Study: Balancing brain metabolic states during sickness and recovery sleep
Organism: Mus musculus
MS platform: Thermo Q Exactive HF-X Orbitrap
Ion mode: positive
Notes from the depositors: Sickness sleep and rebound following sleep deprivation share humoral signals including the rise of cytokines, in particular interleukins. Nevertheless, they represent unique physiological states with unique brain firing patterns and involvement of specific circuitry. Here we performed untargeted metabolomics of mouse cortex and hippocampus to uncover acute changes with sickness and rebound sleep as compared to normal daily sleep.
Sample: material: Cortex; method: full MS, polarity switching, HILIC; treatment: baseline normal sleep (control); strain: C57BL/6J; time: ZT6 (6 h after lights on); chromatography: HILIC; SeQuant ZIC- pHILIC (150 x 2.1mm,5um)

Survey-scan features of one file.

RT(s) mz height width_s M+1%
100 274.201 1.0e6 7 -
100 127.112 8.8e5 21 -
100 147.117 5.6e5 11 -
101 480.308 3.6e6 12 28
101 482.324 2.2e6 13 -
101 123.080 1.9e6 16 -
101 169.086 1.9e6 12 -
101 448.342 1.7e6 10 -
101 97.065 1.6e6 18 -
101 415.146 1.5e6 13 -
101 216.069 1.4e6 7 -
101 115.075 1.4e6 18 -
101 438.298 1.2e6 11 -
101 428.373 1.2e6 12 -
101 466.329 1.1e6 12 -
101 285.261 1.1e6 16 -
101 432.280 1.1e6 8 -
101 264.180 9.7e5 8 -
101 566.570 9.7e5 17 -
101 204.123 8.8e5 12 -
101 209.117 8.7e5 15 -
101 253.155 7.0e5 16 -
101 215.128 6.9e5 4 -
101 163.075 6.1e5 46 -
102 260.222 7.4e5 13 -
103 359.217 4.7e6 8 -
103 424.342 1.6e6 9 -
103 550.386 1.4e6 12 41
103 388.254 1.4e6 8 -
103 75.548 8.6e5 7 -
103 212.164 8.1e5 15 -
103 207.102 7.3e5 13 -
103 137.096 5.9e5 19 -
103 131.086 5.4e5 13 -
103 159.065 4.8e5 18 -
104 568.339 3.6e6 11 35
104 360.060 3.2e6 8 -
104 220.110 2.7e6 9 -
104 344.228 2.1e6 6 -
104 122.096 1.5e6 8 -
